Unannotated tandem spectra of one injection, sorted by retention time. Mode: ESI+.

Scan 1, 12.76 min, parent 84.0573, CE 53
major, 20-100%	56.050
moderate, 5-20%	65.897

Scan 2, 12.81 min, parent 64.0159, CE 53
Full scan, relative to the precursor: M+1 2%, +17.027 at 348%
major, 20-100%	50.329	50.818	51.322	51.775	52.040	52.549	53.233	54.763	56.621	56.747	56.889	57.289	58.336	58.374	60.683	61.288	61.713	64.019

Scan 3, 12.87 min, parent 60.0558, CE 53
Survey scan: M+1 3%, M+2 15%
major, 20-100%	60.056
moderate, 5-20%	60.081

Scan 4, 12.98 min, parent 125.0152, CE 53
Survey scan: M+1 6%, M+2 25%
major, 20-100%	89.039	125.015

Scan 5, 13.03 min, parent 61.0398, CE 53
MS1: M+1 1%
major, 20-100%	61.040
minor, 0-5%	51.942

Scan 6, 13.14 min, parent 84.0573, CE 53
major, 20-100%	56.050
moderate, 5-20%	50.478	53.686	61.267	75.724	81.436	82.428

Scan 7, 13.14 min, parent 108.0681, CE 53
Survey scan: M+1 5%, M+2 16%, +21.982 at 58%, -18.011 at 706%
major, 20-100%	55.524	61.996	62.796	63.758	74.833	86.118	91.951

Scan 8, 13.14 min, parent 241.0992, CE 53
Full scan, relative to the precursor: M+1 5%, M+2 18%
major, 20-100%	127.013	128.016	129.066	241.101
moderate, 5-20%	79.887	116.057	130.074	190.229

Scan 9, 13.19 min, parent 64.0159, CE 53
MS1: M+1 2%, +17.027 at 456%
major, 20-100%	51.843	55.494	56.220	64.019

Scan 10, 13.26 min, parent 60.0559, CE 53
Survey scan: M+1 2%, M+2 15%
major, 20-100%	60.056
moderate, 5-20%	60.081

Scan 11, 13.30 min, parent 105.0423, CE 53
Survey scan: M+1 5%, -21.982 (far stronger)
major, 20-100%	59.069	61.084	64.016	64.076	66.911	77.973	84.048

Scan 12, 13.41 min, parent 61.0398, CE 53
major, 20-100%	61.040
minor, 0-5%	54.829

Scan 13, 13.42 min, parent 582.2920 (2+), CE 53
major, 20-100%	84.081	86.097
moderate, 5-20%	129.103	148.816	155.009	171.874	171.961	337.001	582.295	649.007	719.289	1045.630

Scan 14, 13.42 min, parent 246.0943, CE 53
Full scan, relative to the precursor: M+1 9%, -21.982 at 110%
major, 20-100%	91.947	91.953	129.031	246.096

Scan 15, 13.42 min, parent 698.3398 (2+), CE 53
major, 20-100%	112.076	120.081	130.087	164.768	175.119	181.496	189.086	221.136	223.717	240.968	259.807	546.739	698.341	760.944	802.841	809.412	967.060	1351.231

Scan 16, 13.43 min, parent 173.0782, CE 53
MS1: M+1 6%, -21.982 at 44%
major, 20-100%	86.097
moderate, 5-20%	63.025	68.818	151.320	168.036

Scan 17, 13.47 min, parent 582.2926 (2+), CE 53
major, 20-100%	84.081	86.097	582.295
moderate, 5-20%	85.084	123.439	126.256	129.103	215.440	246.212	280.869	479.793	832.871	908.109

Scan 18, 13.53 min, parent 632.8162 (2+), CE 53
major, 20-100%	112.076	129.103	130.087	632.820
moderate, 5-20%	88.040	117.282	121.830	153.103	250.632	277.676	469.254

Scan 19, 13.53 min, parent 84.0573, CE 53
major, 20-100%	56.050	62.839
moderate, 5-20%	50.891	65.113

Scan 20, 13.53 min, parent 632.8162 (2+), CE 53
major, 20-100%	88.040	89.374	111.036	112.076	119.083	128.674	129.102	129.644	130.087	148.494	165.228	173.286	290.696	632.817	1098.373

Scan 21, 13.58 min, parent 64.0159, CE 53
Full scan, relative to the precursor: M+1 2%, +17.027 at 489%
major, 20-100%	52.821	55.237	64.018

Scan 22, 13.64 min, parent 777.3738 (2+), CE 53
major, 20-100%	120.080	777.379
moderate, 5-20%	117.359	130.111	136.005	136.573	139.191	141.066	143.695	152.891	175.120	201.106	211.293	288.205	408.251	445.364	571.951	878.092	1497.571

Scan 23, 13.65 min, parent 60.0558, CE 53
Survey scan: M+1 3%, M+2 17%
major, 20-100%	60.056
moderate, 5-20%	60.081

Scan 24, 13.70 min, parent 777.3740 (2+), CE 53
major, 20-100%	120.081	175.119	288.205	570.144	612.143	709.384	777.378	845.538	977.204	1204.370	1524.082
moderate, 5-20%	108.044	130.086	159.076	224.101	301.121	375.332

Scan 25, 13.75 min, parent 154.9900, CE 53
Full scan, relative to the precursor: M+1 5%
major, 20-100%	51.183	52.530	61.078	114.066	123.596

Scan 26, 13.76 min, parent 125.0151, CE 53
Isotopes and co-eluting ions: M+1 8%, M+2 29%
major, 20-100%	122.074	125.016

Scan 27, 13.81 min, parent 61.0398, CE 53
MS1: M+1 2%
major, 20-100%	61.040
minor, 0-5%	50.452	52.997	53.488

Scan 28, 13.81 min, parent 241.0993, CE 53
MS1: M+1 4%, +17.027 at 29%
major, 20-100%	127.013	128.016	241.101
moderate, 5-20%	91.951	192.966

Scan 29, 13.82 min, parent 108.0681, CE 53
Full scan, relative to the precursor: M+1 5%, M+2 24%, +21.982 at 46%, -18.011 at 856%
major, 20-100%	51.147	55.999	61.246	65.363	68.244	69.573	75.050	84.799

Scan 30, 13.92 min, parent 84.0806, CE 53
major, 20-100%	56.050	84.081

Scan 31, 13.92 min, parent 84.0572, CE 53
major, 20-100%	52.860	56.050	56.381	59.305	62.541	70.814

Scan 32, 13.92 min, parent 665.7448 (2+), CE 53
major, 20-100%	91.952	104.107	221.019	537.196	794.305
moderate, 5-20%	180.976	218.368	226.720	280.092	300.040	538.195	795.302

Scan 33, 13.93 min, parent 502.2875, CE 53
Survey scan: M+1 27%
major, 20-100%	60.081	71.073	86.097	91.952	98.985	104.108	297.828	336.737	388.955	423.376

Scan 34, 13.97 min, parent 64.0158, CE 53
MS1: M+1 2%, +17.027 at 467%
major, 20-100%	64.018

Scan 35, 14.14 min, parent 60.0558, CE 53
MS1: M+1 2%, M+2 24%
major, 20-100%	60.056	60.081
moderate, 5-20%	60.045

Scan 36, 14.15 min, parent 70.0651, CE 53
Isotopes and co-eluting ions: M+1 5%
major, 20-100%	70.065
minor, 0-5%	68.050

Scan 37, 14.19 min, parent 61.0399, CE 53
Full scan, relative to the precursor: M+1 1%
major, 20-100%	61.040
minor, 0-5%	51.943	52.787	56.601	57.409

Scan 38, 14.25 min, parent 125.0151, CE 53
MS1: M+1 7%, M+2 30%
major, 20-100%	54.069	56.050	62.009	80.050	84.045	88.035	90.047	91.954	110.084	125.016

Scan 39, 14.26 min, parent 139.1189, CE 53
major, 20-100%	59.469	61.501	63.884	69.674	91.951	92.111	110.786

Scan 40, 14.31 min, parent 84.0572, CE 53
major, 20-100%	56.050	74.097

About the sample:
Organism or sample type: Rattus norvegicus
Acquired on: Thermo Q Exactive Orbitrap
Sample: treatment: vehicle (saline); health: chronic social isolation (depression model); material: serum; time: 3 weeks treatment; chromatography: HILIC; SeQuant ZIC-HILIC (150 x 2.1mm,5um); group: Chronic social isolation
Data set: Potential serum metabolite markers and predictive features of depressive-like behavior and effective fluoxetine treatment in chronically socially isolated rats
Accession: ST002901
